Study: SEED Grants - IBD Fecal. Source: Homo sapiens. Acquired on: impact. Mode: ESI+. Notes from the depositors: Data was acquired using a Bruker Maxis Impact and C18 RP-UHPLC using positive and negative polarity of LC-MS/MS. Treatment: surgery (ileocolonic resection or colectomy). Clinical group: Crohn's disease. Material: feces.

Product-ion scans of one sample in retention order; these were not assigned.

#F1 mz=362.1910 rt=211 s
Dominant [> 50 %]: m/z 362.1913
Major [20–50 %]: m/z 359.6882
Minor [5–20 %]: m/z 161.0600	277.0977	360.1876

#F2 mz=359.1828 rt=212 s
Dominant [> 50 %]: m/z 359.1819
Major [20–50 %]: m/z 251.0801	277.0945
Minor [5–20 %]: m/z 174.0709	189.0435	196.0852	207.0536	233.0698	321.1178	337.1684

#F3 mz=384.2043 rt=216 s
Dominant [> 50 %]: m/z 384.2036
Minor [5–20 %]: m/z 89.0606	133.0858	251.0789	271.1307	277.0958	381.6972	382.1981

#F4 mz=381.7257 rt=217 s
Dominant [> 50 %]: m/z 207.0559	251.0770	277.0977	359.1813
Major [20–50 %]: m/z 161.0591	163.0233	177.1106	196.0865	359.6813

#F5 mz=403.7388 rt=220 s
Dominant [> 50 %]: m/z 133.0854	177.1121	207.0542	218.0981	233.0668	240.1127	251.0793	277.0940	381.1950
Major [20–50 %]: m/z 262.1248

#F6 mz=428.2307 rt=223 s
Dominant [> 50 %]: m/z 428.2304
Major [20–50 %]: m/z 425.2215
Minor [5–20 %]: m/z 133.0850	251.0786	425.7229
Trace [≤ 5 %]: m/z 89.0588	207.0530	233.0691	403.2114	426.2230

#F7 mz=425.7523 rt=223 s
Dominant [> 50 %]: m/z 133.0848	240.1095	277.0957	403.2080
Major [20–50 %]: m/z 89.0588	177.1095	207.0515	233.0681	251.0792	262.1216

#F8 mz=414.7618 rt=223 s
Dominant [> 50 %]: m/z 89.0602	133.0853
Major [20–50 %]: m/z 177.1096
Minor [5–20 %]: m/z 221.1378

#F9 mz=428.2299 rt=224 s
Dominant [> 50 %]: m/z 428.2298
Major [20–50 %]: m/z 425.2220
Minor [5–20 %]: m/z 89.0601	133.0835	177.1110	218.1006	240.1099	403.2131	425.7214	426.2242

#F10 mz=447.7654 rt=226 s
Dominant [> 50 %]: m/z 89.0591	133.0851	196.0851	240.1108	251.0798	277.0957	425.2225
Major [20–50 %]: m/z 177.1112	207.0515	218.1006

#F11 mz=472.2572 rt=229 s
Dominant [> 50 %]: m/z 472.2569
Minor [5–20 %]: m/z 469.2488	469.7489
Trace [≤ 5 %]: m/z 89.0589	133.0843	144.0772	177.1109	207.0538	251.0806	470.2517

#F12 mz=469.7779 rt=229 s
Dominant [> 50 %]: m/z 89.0598	133.0851	144.0751	177.1108	251.0812	447.2361
Major [20–50 %]: m/z 207.0528	233.0701	277.0930	344.1750

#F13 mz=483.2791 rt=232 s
Dominant [> 50 %]: m/z 89.0596	133.0848	177.1114
Major [20–50 %]: m/z 144.0764
Minor [5–20 %]: m/z 73.0296	87.0448	102.0671	166.0901	435.2221	463.2484

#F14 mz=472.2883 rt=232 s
Dominant [> 50 %]: m/z 89.0594	133.0841
Major [20–50 %]: m/z 102.0675	124.0817	177.1108
Minor [5–20 %]: m/z 58.0433	73.0297	80.0550	469.2418	469.7496

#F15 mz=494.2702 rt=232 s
Dominant [> 50 %]: m/z 494.2698
Minor [5–20 %]: m/z 491.2615	491.7619
Trace [≤ 5 %]: m/z 89.0602	133.0842	144.0778	177.1133	251.0782	277.0982	492.2604

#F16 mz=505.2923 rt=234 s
Dominant [> 50 %]: m/z 89.0600	133.0851	177.1114
Major [20–50 %]: m/z 144.0770
Minor [5–20 %]: m/z 80.0543	102.0678	124.0803	131.0675	166.0889	221.1365

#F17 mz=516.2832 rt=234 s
Dominant [> 50 %]: m/z 516.2831
Minor [5–20 %]: m/z 513.2744	513.7757
Trace [≤ 5 %]: m/z 89.0602	133.0854	144.0764	166.0892	177.1111	491.2583	514.2763

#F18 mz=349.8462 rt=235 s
Dominant [> 50 %]: m/z 207.0519	233.0697	251.0802	277.0937
Major [20–50 %]: m/z 161.0650	163.0286	181.0374	196.0835	218.0965	321.1222

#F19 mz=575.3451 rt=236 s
Dominant [> 50 %]: m/z 538.2938
Major [20–50 %]: m/z 133.0851	538.7968
Minor [5–20 %]: m/z 89.0597	177.1129	365.1892	539.2978	554.2643	572.3090	572.8092

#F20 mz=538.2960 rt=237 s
Dominant [> 50 %]: m/z 538.2961
Minor [5–20 %]: m/z 535.2885	535.7881
Trace [≤ 5 %]: m/z 89.0595	133.0855	144.0761	166.0885	177.1114	536.2905	536.7868

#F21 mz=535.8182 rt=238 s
Dominant [> 50 %]: m/z 89.0598	133.0851
Major [20–50 %]: m/z 124.0804	144.0771	177.1118
Minor [5–20 %]: m/z 80.0546	102.0671	166.0887	221.1357	277.0965

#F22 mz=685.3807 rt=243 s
Dominant [> 50 %]: m/z 685.3802
Minor [5–20 %]: m/z 682.3703	682.8731
Trace [≤ 5 %]: m/z 89.0585	133.0854	177.1121	481.2587	525.2890	569.3129	683.3749

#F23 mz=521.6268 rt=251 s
Dominant [> 50 %]: m/z 89.0596	133.0852	481.2628
Major [20–50 %]: m/z 177.1122	349.1823	393.2058	437.2355	449.2367	493.2612
Minor [5–20 %]: m/z 251.0812

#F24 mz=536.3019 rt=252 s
Dominant [> 50 %]: m/z 89.0593	133.0850	525.2870
Major [20–50 %]: m/z 144.0773	177.1120	437.2353	481.2628	493.2625
Minor [5–20 %]: m/z 393.2087	449.2341

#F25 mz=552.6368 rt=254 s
Dominant [> 50 %]: m/z 550.6299	552.6357
Major [20–50 %]: m/z 89.0600	133.0853	550.9649
Minor [5–20 %]: m/z 144.0762	177.1120	481.2610	525.2875	537.2870

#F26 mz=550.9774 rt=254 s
Dominant [> 50 %]: m/z 89.0599	133.0849
Major [20–50 %]: m/z 177.1114	437.2331	481.2622	525.2892	537.2892
Minor [5–20 %]: m/z 144.0765	393.2085	493.2601

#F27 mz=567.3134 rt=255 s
Dominant [> 50 %]: m/z 567.3116
Major [20–50 %]: m/z 89.0595	133.0855	177.1115	565.3045	565.6396
Minor [5–20 %]: m/z 144.0765	481.2607	525.2849	537.2885

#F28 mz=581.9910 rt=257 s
Dominant [> 50 %]: m/z 133.0850	581.9868
Major [20–50 %]: m/z 89.0601	177.1118	569.3127	579.9802	580.3137
Minor [5–20 %]: m/z 144.0765	481.2603	525.2877

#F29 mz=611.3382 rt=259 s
Dominant [> 50 %]: m/z 611.3374
Major [20–50 %]: m/z 609.3312	609.6660
Minor [5–20 %]: m/z 89.0600	133.0849	144.0762	177.1105	569.3129
Trace [≤ 5 %]: m/z 525.2872	537.2898

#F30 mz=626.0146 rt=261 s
Dominant [> 50 %]: m/z 623.0322
Major [20–50 %]: m/z 624.0165	626.0129
Minor [5–20 %]: m/z 89.0596	133.0854	177.1109	541.0109	613.3428	622.0294	624.3411

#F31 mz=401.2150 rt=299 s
Dominant [> 50 %]: m/z 231.0833	401.2163
Minor [5–20 %]: m/z 115.9607	133.9706	232.0851	343.2079

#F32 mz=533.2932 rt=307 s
Dominant [> 50 %]: m/z 533.2936
Major [20–50 %]: m/z 363.1598
Trace [≤ 5 %]: m/z 515.2785

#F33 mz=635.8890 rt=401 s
Dominant [> 50 %]: m/z 564.8546	635.8887
Major [20–50 %]: m/z 210.1479	224.1620	565.3538
Minor [5–20 %]: m/z 100.1117	522.8151	523.2838	565.8544	626.8827

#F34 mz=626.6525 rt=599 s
Dominant [> 50 %]: m/z 623.0323	624.0344
Minor [5–20 %]: m/z 190.9039	393.9713	478.9893	540.0110	541.0079	542.0099	559.0153	625.0344

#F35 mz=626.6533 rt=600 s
Dominant [> 50 %]: m/z 623.0314	624.0339
Minor [5–20 %]: m/z 477.9929	478.9948	540.0043	541.0112	542.0081	559.0196	622.0251	625.0344
